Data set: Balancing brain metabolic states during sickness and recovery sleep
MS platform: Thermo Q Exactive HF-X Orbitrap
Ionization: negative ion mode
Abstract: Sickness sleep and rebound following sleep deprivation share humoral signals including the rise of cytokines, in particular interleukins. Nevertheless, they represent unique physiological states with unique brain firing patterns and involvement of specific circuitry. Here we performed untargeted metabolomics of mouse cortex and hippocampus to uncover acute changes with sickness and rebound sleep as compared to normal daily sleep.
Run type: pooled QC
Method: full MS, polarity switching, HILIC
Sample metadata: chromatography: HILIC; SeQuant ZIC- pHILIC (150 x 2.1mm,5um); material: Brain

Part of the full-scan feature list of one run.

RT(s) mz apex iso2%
419 99.009 7.6e5 -
419 163.025 3.4e5 -
420 181.029 2.0e6 -
420 258.921 7.0e5 -
420 178.054 5.2e5 -
421 87.045 3.0e6 -
421 210.931 2.0e6 -
421 92.928 1.6e6 -
421 142.998 1.6e6 -
421 330.919 1.2e6 47
421 312.908 8.9e5 45
421 286.912 6.8e5 -
421 211.039 3.9e5 -
421 276.931 3.8e5 -
421 96.967 3.3e5 -
422 111.009 1.3e6 -
422 198.954 4.4e5 -
422 188.093 3.6e5 -
423 122.085 1.9e6 -
423 130.957 1.2e6 -
423 94.925 1.1e6 -
423 72.943 8.7e5 -
423 247.060 4.8e5 -
423 132.030 4.8e5 -
423 232.924 4.2e5 -
423 94.990 3.9e5 -
423 158.046 3.1e5 -
425 116.072 4.8e6 -
425 196.065 2.5e6 -
425 215.033 1.4e6 -
425 70.946 9.8e5 -
425 99.009 8.9e5 -
425 269.054 8.6e5 -
425 117.019 8.5e5 -
425 209.934 5.3e5 -
425 217.030 5.0e5 -
425 132.954 4.6e5 -
425 139.016 3.6e5 -
425 288.909 3.2e5 -
425 271.052 3.0e5 -
426 147.030 3.9e6 -
426 87.009 2.2e6 -
426 142.998 2.0e6 -
426 252.066 1.6e6 -
426 226.012 1.5e6 38
426 145.014 1.4e6 -
426 294.993 1.4e6 -
426 85.029 1.3e6 -
426 187.038 9.4e5 -
426 189.004 7.4e5 -
426 112.988 6.6e5 -
426 185.022 4.5e5 -
426 192.088 3.9e5 -
426 293.997 3.6e5 -
426 189.035 3.0e5 -
428 122.085 4.8e6 -
428 121.029 4.1e6 -
429 93.034 4.2e6 -
429 73.029 2.5e6 -
429 107.036 7.6e5 -
429 132.057 3.5e5 -
430 115.076 4.8e6 -
431 116.072 4.9e6 -
431 143.108 3.5e6 -
431 87.045 3.4e6 -
433 93.034 4.6e6 -
433 121.029 4.5e6 -
433 219.175 3.3e6 -
433 84.009 1.3e6 -
433 333.095 7.0e5 -
434 151.061 1.3e6 -
434 166.994 1.2e6 -
435 172.958 7.5e5 -
436 111.020 9.4e5 -
436 152.996 7.3e5 -
436 281.248 6.2e5 -
437 101.061 4.4e6 -
437 129.092 2.6e6 -
437 287.052 1.5e6 -
437 166.994 1.3e6 -
438 219.175 3.3e6 -
439 121.029 4.4e6 -
439 316.981 4.1e5 -
439 123.902 3.4e5 -
440 327.057 3.3e5 -
440 123.022 3.3e5 -
440 336.898 3.2e5 -
440 185.012 3.2e5 -
442 114.056 4.3e6 -
442 120.070 3.2e6 -
442 239.003 3.2e5 -
443 147.030 3.5e6 -
443 165.040 2.1e6 -
443 139.984 2.0e6 -
443 174.956 1.9e6 -
443 84.009 1.4e6 -
443 111.009 1.3e6 -
443 165.019 1.3e6 -
443 173.009 1.0e6 -
443 75.009 5.6e5 -
443 156.946 4.9e5 -
444 95.980 1.0e6 -
444 93.001 8.4e5 -
444 123.045 4.0e5 -
445 112.051 1.5e6 -
446 121.029 4.6e6 -
446 211.001 3.3e6 1
446 73.029 2.7e6 -
446 165.040 2.6e6 -
446 76.970 9.6e5 -
448 111.009 1.3e6 -
448 172.958 1.1e6 -
449 156.946 5.8e5 -
451 95.980 1.0e6 -
453 197.022 1.4e6 -
453 101.024 1.1e6 -
454 167.021 3.8e6 -
455 78.959 5.8e5 -
456 282.084 2.7e6 -
456 185.012 1.2e6 -
457 156.946 5.9e5 -
457 99.009 5.6e5 -
458 147.030 4.7e6 -
458 121.029 4.3e6 -
458 87.009 3.0e6 -
458 101.024 1.7e6 -
458 361.007 5.1e5 -
460 115.076 4.9e6 -
460 180.066 4.4e6 -
460 111.009 1.8e6 -
461 222.098 2.7e6 -
461 84.009 1.3e6 -
461 160.098 4.2e5 -
462 138.019 3.8e6 -
462 159.077 1.3e6 -
462 142.998 9.1e5 -
463 351.199 7.3e5 -
463 341.171 6.8e5 -
463 343.178 6.5e5 -
463 437.070 3.3e5 -
464 101.024 1.4e6 -
465 101.061 4.3e6 -
465 121.029 4.3e6 -
465 129.092 2.5e6 -
465 159.077 1.5e6 -
465 166.994 1.1e6 -
465 173.009 1.1e6 -
465 142.998 1.0e6 -
465 189.090 6.6e5 -
465 391.154 6.4e5 30
465 393.161 6.0e5 34
466 401.181 6.7e5 18
466 254.015 4.8e5 -
467 101.024 1.3e6 -
469 85.029 1.4e6 -
470 166.993 1.2e6 -
471 165.040 1.5e6 -
472 111.009 1.9e6 -
472 226.996 1.4e6 -
472 228.993 4.5e5 -
473 195.051 2.4e6 -
473 166.994 1.1e6 -
473 157.037 1.0e6 -
473 145.014 8.9e5 -
474 143.108 3.4e6 -
477 85.029 1.4e6 -
478 115.076 4.9e6 -
478 87.045 3.4e6 -
478 96.970 3.3e6 -
478 226.996 2.1e6 -
478 172.958 1.2e6 -
478 116.928 1.1e6 -
478 102.056 8.4e5 -
478 228.993 6.2e5 -
478 94.990 4.9e5 -
478 107.036 3.9e5 -
478 363.023 3.1e5 -
479 87.009 4.5e6 -
479 181.072 4.5e6 -
480 173.093 1.3e6 -
480 173.009 9.9e5 -
480 78.959 6.7e5 -
481 84.009 1.3e6 -
481 194.906 6.7e5 -
482 138.020 3.6e6 -
482 175.025 2.4e6 -
482 115.040 1.0e6 -
482 83.014 3.5e5 -
483 121.029 4.2e6 -
483 111.009 2.2e6 -
483 383.047 1.2e6 -
483 348.087 4.0e5 -
484 101.061 4.2e6 -
484 401.057 1.0e6 -
484 95.980 9.3e5 -
486 84.009 1.5e6 -
486 500.126 7.7e5 -
486 617.205 5.9e5 -
486 170.046 4.1e5 -
486 519.187 4.0e5 -
